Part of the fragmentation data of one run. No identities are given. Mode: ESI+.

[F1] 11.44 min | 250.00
(244.092 | 87)
(200.066 | 59)
(113.034 | 90)
(107.087 | 47)
(95.053 | 59)
(91.059 | 89)
(79.059 | 49)
(69.992 | 69)
(65.039 | 50)
(59.061 | 100)

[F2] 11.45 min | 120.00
(105.071 | 38)
(91.059 | 100)
(81.077 | 45)
(79.059 | 63)
(67.054 | 59)
(65.039 | 49)
(60.045 | 76)
(59.073 | 45)
(58.065 | 54)
(55.054 | 56)

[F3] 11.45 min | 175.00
(101.118 | 5)
(100.115 | 62)
(95.090 | 2)
(95.053 | 3)
(91.059 | 2)
(84.095 | 7)
(83.093 | 100)
(56.058 | 3)
(55.054 | 57)
(53.039 | 3)

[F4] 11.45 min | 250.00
(244.092 | 97)
(200.066 | 65)
(182.056 | 47)
(113.034 | 100)
(95.053 | 51)
(91.059 | 84)
(79.059 | 51)
(69.992 | 78)
(65.039 | 46)
(59.061 | 79)

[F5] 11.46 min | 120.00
(105.071 | 38)
(91.059 | 100)
(81.077 | 44)
(79.059 | 64)
(67.054 | 68)
(65.039 | 52)
(60.045 | 84)
(59.073 | 47)
(58.065 | 59)
(55.054 | 71)

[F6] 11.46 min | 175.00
(101.118 | 4)
(100.115 | 59)
(95.090 | 1)
(91.059 | 1)
(84.095 | 6)
(83.093 | 100)
(56.058 | 3)
(55.054 | 55)
(53.039 | 2)
(53.002 | 2)

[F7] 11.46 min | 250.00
(244.092 | 96)
(200.066 | 65)
(182.056 | 47)
(113.034 | 100)
(107.087 | 45)
(95.053 | 51)
(91.059 | 82)
(69.992 | 84)
(65.039 | 47)
(59.061 | 60)

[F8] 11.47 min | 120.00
(105.071 | 41)
(91.059 | 100)
(81.077 | 43)
(79.059 | 63)
(67.054 | 66)
(65.039 | 48)
(60.045 | 81)
(59.073 | 50)
(58.065 | 68)
(55.054 | 71)

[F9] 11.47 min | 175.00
(101.118 | 4)
(100.115 | 62)
(95.053 | 1)
(93.074 | 1)
(84.095 | 7)
(83.093 | 100)
(56.058 | 3)
(55.054 | 56)
(53.039 | 3)
(53.002 | 2)

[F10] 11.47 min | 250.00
(244.092 | 94)
(200.066 | 61)
(182.056 | 51)
(113.034 | 100)
(95.053 | 48)
(91.059 | 77)
(79.059 | 41)
(69.992 | 78)
(65.039 | 42)
(59.061 | 50)

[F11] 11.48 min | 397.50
(183.194 | 6)
(182.190 | 49)
(105.071 | 4)
(91.059 | 8)
(89.066 | 4)
(83.093 | 8)
(79.059 | 5)
(67.054 | 4)
(59.061 | 100)
(55.054 | 10)

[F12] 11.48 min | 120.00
(105.071 | 38)
(91.059 | 100)
(81.077 | 38)
(79.059 | 61)
(67.054 | 62)
(65.039 | 46)
(60.045 | 80)
(59.073 | 46)
(58.065 | 57)
(55.054 | 65)

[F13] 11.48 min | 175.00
(121.101 | 1)
(101.118 | 4)
(100.115 | 63)
(95.090 | 1)
(84.095 | 6)
(83.093 | 100)
(56.058 | 2)
(55.054 | 58)
(53.039 | 3)
(53.002 | 2)

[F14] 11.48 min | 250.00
(244.092 | 91)
(200.066 | 60)
(182.056 | 46)
(174.112 | 53)
(113.034 | 100)
(95.053 | 45)
(91.059 | 80)
(79.059 | 45)
(69.992 | 78)
(59.061 | 43)

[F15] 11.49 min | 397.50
(183.194 | 6)
(182.190 | 44)
(105.071 | 4)
(91.059 | 7)
(83.093 | 9)
(81.077 | 4)
(79.059 | 5)
(67.054 | 4)
(59.061 | 100)
(55.054 | 12)

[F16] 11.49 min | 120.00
(105.071 | 38)
(91.059 | 100)
(81.077 | 39)
(79.059 | 61)
(67.054 | 58)
(65.039 | 47)
(60.045 | 76)
(59.073 | 48)
(58.065 | 61)
(55.054 | 67)

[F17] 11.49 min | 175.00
(101.118 | 4)
(100.115 | 60)
(95.090 | 1)
(93.074 | 1)
(84.095 | 6)
(83.093 | 100)
(56.058 | 3)
(55.054 | 56)
(53.039 | 3)
(53.002 | 2)

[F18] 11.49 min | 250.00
(244.092 | 68)
(200.066 | 53)
(174.112 | 100)
(130.123 | 60)
(113.034 | 83)
(112.112 | 46)
(95.053 | 41)
(91.059 | 74)
(69.992 | 70)
(65.039 | 41)

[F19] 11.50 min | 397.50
(183.194 | 7)
(182.190 | 53)
(102.094 | 9)
(91.059 | 8)
(83.093 | 8)
(81.077 | 4)
(79.059 | 6)
(67.054 | 4)
(59.061 | 100)
(55.054 | 10)

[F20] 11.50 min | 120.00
(105.071 | 37)
(91.059 | 100)
(81.077 | 38)
(79.059 | 62)
(67.054 | 59)
(65.039 | 47)
(60.045 | 78)
(59.073 | 43)
(58.065 | 62)
(55.054 | 65)

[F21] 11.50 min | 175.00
(101.118 | 4)
(100.115 | 60)
(93.074 | 1)
(91.059 | 1)
(84.096 | 7)
(83.093 | 100)
(56.058 | 3)
(55.054 | 54)
(53.039 | 3)
(53.002 | 2)

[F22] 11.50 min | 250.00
(244.092 | 39)
(200.066 | 27)
(174.112 | 100)
(130.123 | 58)
(113.034 | 47)
(112.112 | 43)
(91.059 | 37)
(79.059 | 22)
(69.992 | 33)
(59.061 | 22)

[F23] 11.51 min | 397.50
(183.194 | 6)
(182.190 | 45)
(123.117 | 6)
(102.094 | 23)
(91.059 | 9)
(83.093 | 7)
(81.077 | 6)
(79.059 | 7)
(59.061 | 100)
(55.054 | 10)

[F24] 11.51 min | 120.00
(105.071 | 41)
(91.059 | 100)
(81.077 | 40)
(79.059 | 62)
(67.054 | 58)
(65.039 | 48)
(60.045 | 73)
(59.073 | 44)
(58.065 | 58)
(55.054 | 62)

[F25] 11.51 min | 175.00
(101.118 | 4)
(100.115 | 60)
(91.059 | 1)
(84.095 | 7)
(83.093 | 100)
(67.989 | 1)
(56.058 | 2)
(55.054 | 56)
(53.039 | 3)
(53.002 | 2)

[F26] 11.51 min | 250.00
(244.092 | 26)
(200.066 | 18)
(174.112 | 100)
(130.123 | 56)
(113.034 | 29)
(112.112 | 43)
(91.059 | 26)
(79.059 | 14)
(69.992 | 22)
(59.061 | 19)

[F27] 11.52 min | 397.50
(316.211 | 7)
(182.190 | 36)
(123.117 | 8)
(102.094 | 35)
(91.059 | 7)
(83.093 | 7)
(81.077 | 6)
(79.059 | 7)
(59.061 | 100)
(55.054 | 11)

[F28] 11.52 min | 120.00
(105.071 | 47)
(91.059 | 100)
(81.077 | 41)
(79.059 | 60)
(67.054 | 58)
(65.039 | 52)
(60.045 | 75)
(59.073 | 41)
(58.065 | 54)
(55.054 | 58)

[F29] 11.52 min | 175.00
(105.071 | 2)
(101.118 | 4)
(100.115 | 63)
(91.059 | 2)
(84.095 | 7)
(83.093 | 100)
(56.058 | 3)
(55.054 | 60)
(53.039 | 3)
(53.002 | 2)

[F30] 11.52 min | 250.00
(244.092 | 20)
(200.066 | 14)
(174.112 | 100)
(130.123 | 57)
(113.034 | 22)
(112.112 | 44)
(91.059 | 22)
(69.992 | 19)
(65.039 | 13)
(59.061 | 21)

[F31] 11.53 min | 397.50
(316.211 | 12)
(182.190 | 44)
(123.117 | 12)
(102.094 | 51)
(91.059 | 8)
(84.087 | 8)
(81.077 | 8)
(79.059 | 9)
(59.061 | 100)
(55.054 | 12)

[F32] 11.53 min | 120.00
(105.071 | 47)
(91.059 | 100)
(81.077 | 42)
(79.059 | 63)
(67.054 | 60)
(65.039 | 50)
(60.045 | 78)
(59.073 | 42)
(58.065 | 56)
(55.054 | 62)

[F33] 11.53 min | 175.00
(105.071 | 2)
(101.118 | 4)
(100.115 | 61)
(91.059 | 3)
(84.095 | 6)
(83.093 | 100)
(56.058 | 3)
(55.054 | 57)
(53.039 | 4)
(53.002 | 3)

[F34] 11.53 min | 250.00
(244.093 | 17)
(174.112 | 100)
(130.123 | 57)
(113.034 | 20)
(112.112 | 43)
(91.059 | 20)
(69.992 | 14)
(67.054 | 12)
(59.061 | 24)
(55.054 | 12)

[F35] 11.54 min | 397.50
(316.211 | 14)
(182.190 | 38)
(123.117 | 13)
(102.094 | 56)
(91.059 | 7)
(84.087 | 9)
(81.077 | 8)
(79.059 | 8)
(59.061 | 100)
(55.054 | 10)

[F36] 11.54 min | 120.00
(105.071 | 47)
(91.059 | 100)
(81.077 | 46)
(79.059 | 65)
(67.054 | 62)
(65.039 | 53)
(60.045 | 73)
(59.073 | 45)
(58.065 | 61)
(55.054 | 59)

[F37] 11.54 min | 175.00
(147.080 | 2)
(105.071 | 3)
(101.118 | 4)
(100.115 | 63)
(91.059 | 4)
(84.095 | 7)
(83.093 | 100)
(56.058 | 2)
(55.054 | 58)
(53.039 | 4)

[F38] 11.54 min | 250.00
(244.093 | 19)
(174.112 | 100)
(130.123 | 58)
(113.034 | 19)
(112.112 | 43)
(91.059 | 22)
(69.992 | 16)
(67.054 | 13)
(65.039 | 12)
(59.061 | 27)

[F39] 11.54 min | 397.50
(316.211 | 10)
(182.190 | 24)
(123.117 | 11)
(102.094 | 45)
(91.059 | 6)
(84.087 | 8)
(81.077 | 7)
(79.059 | 8)
(59.061 | 100)
(55.054 | 9)

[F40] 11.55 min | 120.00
(105.071 | 45)
(91.059 | 100)
(81.077 | 40)
(79.059 | 57)
(67.054 | 56)
(65.039 | 48)
(60.045 | 60)
(59.073 | 38)
(58.065 | 46)
(55.054 | 51)

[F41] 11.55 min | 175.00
(147.080 | 3)
(105.071 | 3)
(101.118 | 4)
(100.115 | 66)
(95.053 | 3)
(91.059 | 5)
(84.095 | 6)
(83.093 | 100)
(55.054 | 55)
(53.039 | 4)

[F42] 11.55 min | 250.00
(244.092 | 20)
(200.066 | 13)
(174.112 | 100)
(130.122 | 56)
(113.034 | 21)
(112.112 | 43)
(91.059 | 21)
(69.992 | 13)
(59.061 | 28)
(59.049 | 13)

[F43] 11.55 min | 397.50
(316.211 | 11)
(182.190 | 32)
(133.086 | 7)
(123.117 | 10)
(102.094 | 43)
(91.059 | 7)
(89.066 | 10)
(79.059 | 8)
(59.061 | 100)
(55.054 | 8)

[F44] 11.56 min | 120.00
(105.071 | 44)
(91.059 | 100)
(81.077 | 40)
(79.059 | 56)
(67.054 | 59)
(65.039 | 48)
(60.045 | 63)
(59.073 | 36)
(58.065 | 45)
(55.054 | 50)

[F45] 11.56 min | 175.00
(147.080 | 4)
(101.118 | 4)
(100.115 | 63)
(95.053 | 4)
(91.059 | 5)
(84.096 | 7)
(84.051 | 3)
(83.093 | 100)
(55.054 | 55)
(53.039 | 5)

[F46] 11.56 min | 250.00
(244.093 | 22)
(174.112 | 100)
(130.123 | 58)
(123.080 | 19)
(113.034 | 24)
(112.112 | 44)
(91.059 | 26)
(69.992 | 19)
(59.061 | 36)
(59.049 | 18)

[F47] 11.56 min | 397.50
(316.211 | 8)
(182.190 | 21)
(133.086 | 7)
(123.117 | 8)
(102.094 | 32)
(91.059 | 7)
(89.066 | 10)
(79.059 | 7)
(59.061 | 100)
(55.054 | 7)

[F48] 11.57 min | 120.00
(105.071 | 41)
(91.059 | 100)
(81.077 | 38)
(79.059 | 58)
(67.054 | 56)
(65.039 | 46)
(60.045 | 60)
(59.073 | 32)
(58.065 | 43)
(55.054 | 48)

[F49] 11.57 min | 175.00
(105.071 | 4)
(101.118 | 4)
(100.115 | 62)
(95.053 | 5)
(91.059 | 5)
(84.095 | 6)
(84.051 | 5)
(83.093 | 100)
(55.054 | 59)
(53.039 | 5)

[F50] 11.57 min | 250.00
(244.093 | 24)
(174.112 | 100)
(165.091 | 22)
(130.123 | 54)
(123.080 | 25)
(119.085 | 23)
(113.034 | 25)
(112.112 | 44)
(91.059 | 27)
(59.061 | 37)

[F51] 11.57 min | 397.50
(316.211 | 5)
(182.190 | 16)
(133.086 | 6)
(123.117 | 6)
(102.094 | 23)
(91.059 | 5)
(89.066 | 8)
(79.059 | 5)
(59.061 | 100)
(55.054 | 6)

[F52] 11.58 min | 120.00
(105.071 | 39)
(91.059 | 100)
(81.077 | 41)
(79.059 | 58)
(67.054 | 58)
(65.039 | 46)
(60.045 | 58)
(59.073 | 33)
(58.065 | 46)
(55.054 | 48)

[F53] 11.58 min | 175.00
(107.087 | 5)
(105.071 | 5)
(100.115 | 63)
(95.053 | 8)
(91.059 | 7)
(84.095 | 6)
(84.051 | 7)
(83.093 | 100)
(55.054 | 58)
(53.039 | 5)

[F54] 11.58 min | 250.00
(244.092 | 30)
(174.112 | 100)
(165.091 | 28)
(130.122 | 57)
(123.080 | 35)
(119.085 | 31)
(113.034 | 30)
(112.112 | 42)
(91.059 | 36)
(59.061 | 45)

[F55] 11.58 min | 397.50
(182.190 | 16)
(133.086 | 5)
(123.117 | 4)
(102.094 | 17)
(91.059 | 5)
(89.066 | 7)
(81.077 | 4)
(79.059 | 5)
(59.061 | 100)
(55.054 | 5)

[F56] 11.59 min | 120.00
(108.082 | 36)
(105.071 | 36)
(91.059 | 100)
(81.077 | 43)
(79.059 | 58)
(67.054 | 61)
(65.039 | 48)
(60.045 | 53)
(58.065 | 45)
(55.054 | 52)

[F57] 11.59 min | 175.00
(107.087 | 5)
(105.071 | 5)
(100.115 | 63)
(95.090 | 5)
(95.053 | 7)
(91.059 | 7)
(84.095 | 6)
(84.051 | 9)
(83.093 | 100)
(55.054 | 57)

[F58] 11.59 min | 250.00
(244.093 | 33)
(174.112 | 100)
(165.091 | 34)
(130.123 | 60)
(123.080 | 41)
(119.085 | 41)
(113.034 | 40)
(112.112 | 43)
(91.059 | 49)
(59.061 | 58)

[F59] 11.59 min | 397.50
(182.190 | 13)
(133.086 | 4)
(123.117 | 4)
(102.094 | 14)
(91.059 | 6)
(89.066 | 6)
(81.077 | 4)
(79.059 | 5)
(59.061 | 100)
(55.054 | 4)

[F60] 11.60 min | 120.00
(108.082 | 37)
(105.071 | 39)
(91.059 | 100)
(81.077 | 41)
(79.059 | 57)
(67.054 | 68)
(65.039 | 45)
(60.045 | 55)
(58.065 | 40)
(55.054 | 48)

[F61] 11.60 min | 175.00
(107.087 | 5)
(105.071 | 5)
(100.115 | 62)
(95.053 | 8)
(91.059 | 9)
(84.095 | 6)
(84.051 | 8)
(83.093 | 100)
(55.054 | 55)
(53.039 | 6)

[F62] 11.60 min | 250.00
(244.093 | 50)
(174.112 | 100)
(130.123 | 57)
(123.080 | 51)
(119.085 | 45)
(113.034 | 52)
(112.112 | 43)
(91.059 | 61)
(69.992 | 38)
(59.061 | 63)

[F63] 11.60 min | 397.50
(182.190 | 14)
(133.086 | 4)
(123.117 | 3)
(102.094 | 11)
(91.059 | 5)
(89.066 | 5)
(81.077 | 4)
(79.059 | 4)
(59.061 | 100)
(55.054 | 4)

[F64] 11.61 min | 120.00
(108.082 | 44)
(105.071 | 40)
(91.059 | 100)
(81.077 | 42)
(79.059 | 58)
(67.054 | 76)
(65.039 | 47)
(60.045 | 58)
(58.065 | 37)
(55.055 | 53)

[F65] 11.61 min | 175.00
(107.087 | 7)
(105.071 | 7)
(100.115 | 61)
(95.053 | 8)
(91.059 | 9)
(84.096 | 6)
(84.051 | 8)
(83.093 | 100)
(81.077 | 7)
(55.054 | 59)

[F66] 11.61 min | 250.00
(244.093 | 56)
(174.112 | 100)
(130.123 | 51)
(123.080 | 52)
(119.085 | 53)
(113.034 | 55)
(111.044 | 48)
(91.059 | 76)
(69.992 | 46)
(59.061 | 82)

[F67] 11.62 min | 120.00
(108.082 | 54)
(105.071 | 38)
(91.059 | 100)
(81.077 | 50)
(79.059 | 61)
(67.054 | 88)
(65.039 | 47)
(60.045 | 50)
(58.065 | 36)
(55.055 | 51)

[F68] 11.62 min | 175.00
(107.087 | 6)
(105.071 | 7)
(100.115 | 63)
(95.053 | 8)
(91.059 | 9)
(84.096 | 7)
(84.051 | 6)
(83.093 | 100)
(81.077 | 7)
(55.054 | 56)

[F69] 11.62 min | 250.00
(244.093 | 79)
(174.112 | 100)
(130.123 | 54)
(123.080 | 60)
(119.085 | 58)
(113.034 | 81)
(111.044 | 69)
(91.059 | 93)
(69.992 | 62)
(59.061 | 92)

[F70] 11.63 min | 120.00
(108.082 | 60)
(105.071 | 37)
(91.059 | 100)
(81.077 | 52)
(79.059 | 63)
(67.054 | 100)
(65.039 | 50)
(60.045 | 52)
(58.065 | 33)
(55.055 | 50)

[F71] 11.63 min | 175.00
(107.087 | 8)
(105.071 | 8)
(100.115 | 62)
(95.053 | 8)
(93.074 | 8)
(91.059 | 11)
(83.093 | 100)
(81.077 | 8)
(79.059 | 7)
(55.054 | 58)

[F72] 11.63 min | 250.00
(244.093 | 78)
(174.112 | 83)
(123.080 | 54)
(119.085 | 55)
(113.034 | 77)
(111.044 | 73)
(91.059 | 97)
(79.059 | 55)
(69.992 | 59)
(59.061 | 100)

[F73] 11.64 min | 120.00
(108.082 | 56)
(105.071 | 31)
(91.059 | 90)
(81.077 | 49)
(79.059 | 62)
(67.054 | 100)
(65.039 | 42)
(60.045 | 37)
(58.065 | 37)
(55.054 | 47)

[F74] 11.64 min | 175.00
(107.087 | 10)
(105.071 | 9)
(100.115 | 62)
(95.053 | 9)
(93.074 | 8)
(91.059 | 13)
(83.093 | 100)
(81.077 | 9)
(79.059 | 7)
(55.054 | 59)

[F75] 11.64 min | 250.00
(244.093 | 82)
(174.112 | 71)
(119.086 | 59)
(113.034 | 87)
(111.044 | 64)
(91.059 | 100)
(79.059 | 57)
(69.992 | 70)
(59.061 | 92)
(59.049 | 58)

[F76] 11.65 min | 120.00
(108.082 | 64)
(105.071 | 30)
(91.059 | 83)
(81.077 | 51)
(79.059 | 60)
(67.054 | 100)
(65.039 | 44)
(60.045 | 42)
(58.065 | 32)
(55.054 | 44)

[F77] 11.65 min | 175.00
(107.087 | 11)
(105.071 | 10)
(100.115 | 61)
(95.053 | 10)
(93.074 | 10)
(91.059 | 15)
(83.093 | 100)
(81.077 | 10)
(65.039 | 10)
(55.054 | 59)

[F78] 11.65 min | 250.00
(244.092 | 95)
(200.066 | 57)
(113.034 | 99)
(111.044 | 57)
(95.053 | 57)
(91.059 | 98)
(69.992 | 70)
(65.039 | 55)
(59.061 | 100)
(59.049 | 84)

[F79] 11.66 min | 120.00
(108.082 | 77)
(105.071 | 28)
(91.059 | 73)
(81.077 | 48)
(79.059 | 54)
(67.054 | 100)
(65.039 | 45)
(60.045 | 38)
(58.065 | 30)
(55.054 | 44)

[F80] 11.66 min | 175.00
(107.087 | 12)
(105.071 | 12)
(100.115 | 61)
(95.053 | 10)
(93.074 | 12)
(91.059 | 16)
(83.093 | 100)
(81.077 | 11)
(65.039 | 12)
(55.054 | 54)

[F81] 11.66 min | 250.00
(244.093 | 74)
(113.034 | 82)
(107.087 | 49)
(95.053 | 52)
(91.059 | 100)
(79.059 | 50)
(69.992 | 66)
(65.039 | 52)
(59.061 | 97)
(59.049 | 97)

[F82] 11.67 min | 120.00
(108.082 | 86)
(91.059 | 76)
(81.077 | 49)
(79.059 | 58)
(69.070 | 28)
(67.054 | 100)
(65.039 | 46)
(60.045 | 38)
(58.065 | 31)
(55.054 | 46)

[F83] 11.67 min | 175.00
(107.087 | 14)
(105.071 | 15)
(100.115 | 60)
(95.053 | 11)
(93.074 | 13)
(91.059 | 19)
(83.093 | 100)
(81.077 | 15)
(65.039 | 15)
(55.054 | 60)

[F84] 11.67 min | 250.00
(244.093 | 87)
(200.066 | 60)
(113.034 | 92)
(107.087 | 50)
(95.053 | 52)
(91.059 | 95)
(79.059 | 53)
(69.992 | 69)
(59.061 | 87)
(59.049 | 100)

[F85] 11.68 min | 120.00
(108.082 | 90)
(105.071 | 29)
(91.059 | 71)
(81.077 | 49)
(79.059 | 54)
(67.054 | 100)
(65.039 | 46)
(60.045 | 42)
(58.065 | 33)
(55.054 | 46)

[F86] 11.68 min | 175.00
(107.087 | 15)
(105.071 | 16)
(100.115 | 61)
(93.074 | 16)
(91.059 | 23)
(83.093 | 100)
(81.077 | 19)
(79.059 | 16)
(65.039 | 16)
(55.054 | 61)

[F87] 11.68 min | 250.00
(244.093 | 65)
(200.066 | 39)
(113.034 | 67)
(95.053 | 40)
(91.059 | 77)
(79.059 | 41)
(69.992 | 50)
(65.039 | 38)
(59.061 | 84)
(59.049 | 100)

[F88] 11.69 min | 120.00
(108.082 | 100)
(105.071 | 23)
(91.059 | 59)
(81.077 | 43)
(79.059 | 43)
(67.054 | 81)
(65.039 | 38)
(60.045 | 35)
(58.065 | 28)
(55.055 | 37)

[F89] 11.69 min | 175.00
(107.087 | 17)
(105.071 | 18)
(100.115 | 61)
(93.074 | 15)
(91.059 | 23)
(83.093 | 100)
(81.077 | 23)
(79.059 | 17)
(65.039 | 16)
(55.054 | 62)

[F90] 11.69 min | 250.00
(244.093 | 59)
(200.066 | 36)
(113.034 | 62)
(95.053 | 37)
(91.059 | 66)
(79.059 | 36)
(69.992 | 46)
(65.039 | 36)
(59.061 | 65)
(59.049 | 100)

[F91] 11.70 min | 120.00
(108.082 | 100)
(91.059 | 57)
(81.077 | 41)
(79.059 | 45)
(67.054 | 77)
(65.039 | 37)
(60.045 | 36)
(59.073 | 27)
(58.065 | 30)
(55.055 | 38)

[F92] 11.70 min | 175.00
(107.087 | 22)
(105.071 | 22)
(100.115 | 60)
(93.074 | 24)
(91.059 | 30)
(83.093 | 100)
(81.077 | 31)
(79.059 | 21)
(65.039 | 21)
(55.054 | 62)

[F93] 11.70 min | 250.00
(244.092 | 52)
(200.066 | 37)
(113.034 | 54)
(95.053 | 34)
(91.059 | 63)
(79.059 | 37)
(69.992 | 49)
(65.039 | 34)
(59.061 | 73)
(59.049 | 100)

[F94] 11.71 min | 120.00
(108.082 | 100)
(91.059 | 50)
(81.077 | 37)
(79.059 | 41)
(67.054 | 65)
(65.039 | 36)
(60.045 | 34)
(59.073 | 23)
(58.065 | 27)
(55.055 | 36)

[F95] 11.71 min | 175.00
(107.087 | 22)
(105.071 | 22)
(100.115 | 61)
(93.074 | 26)
(91.059 | 32)
(83.093 | 100)
(81.077 | 37)
(79.059 | 23)
(65.039 | 25)
(55.054 | 70)

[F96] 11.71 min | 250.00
(244.093 | 64)
(200.066 | 42)
(113.034 | 63)
(107.087 | 36)
(95.053 | 38)
(91.059 | 70)
(79.059 | 37)
(69.992 | 49)
(59.061 | 76)
(59.049 | 100)

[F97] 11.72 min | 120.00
(108.082 | 100)
(91.059 | 50)
(81.077 | 35)
(79.059 | 39)
(67.054 | 61)
(65.039 | 32)
(60.045 | 31)
(59.073 | 20)
(58.065 | 25)
(55.054 | 30)

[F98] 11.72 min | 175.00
(107.087 | 30)
(105.071 | 29)
(100.115 | 59)
(93.074 | 33)
(91.059 | 40)
(83.093 | 100)
(81.077 | 45)
(79.059 | 29)
(65.039 | 33)
(55.054 | 71)

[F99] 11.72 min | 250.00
(244.093 | 59)
(200.066 | 38)
(113.034 | 62)
(107.087 | 38)
(91.059 | 69)
(79.059 | 37)
(69.992 | 51)
(65.039 | 38)
(59.061 | 100)
(59.049 | 94)

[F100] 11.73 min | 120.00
(108.082 | 100)
(105.071 | 19)
(91.059 | 47)
(81.077 | 31)
(79.059 | 35)
(67.054 | 51)
(65.039 | 30)
(60.045 | 30)
(58.065 | 24)
(55.054 | 29)

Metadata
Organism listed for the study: Air samples (PM2.5)
Mass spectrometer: Q Exactive HF-X
Preparation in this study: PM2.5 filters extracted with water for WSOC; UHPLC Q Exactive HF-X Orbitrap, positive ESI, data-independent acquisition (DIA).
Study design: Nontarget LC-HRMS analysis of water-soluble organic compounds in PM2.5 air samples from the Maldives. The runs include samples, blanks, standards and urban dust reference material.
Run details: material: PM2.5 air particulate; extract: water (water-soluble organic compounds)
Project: MCOH LC-Orbitrap HRMS ESI+ WSOC Dataset
Repository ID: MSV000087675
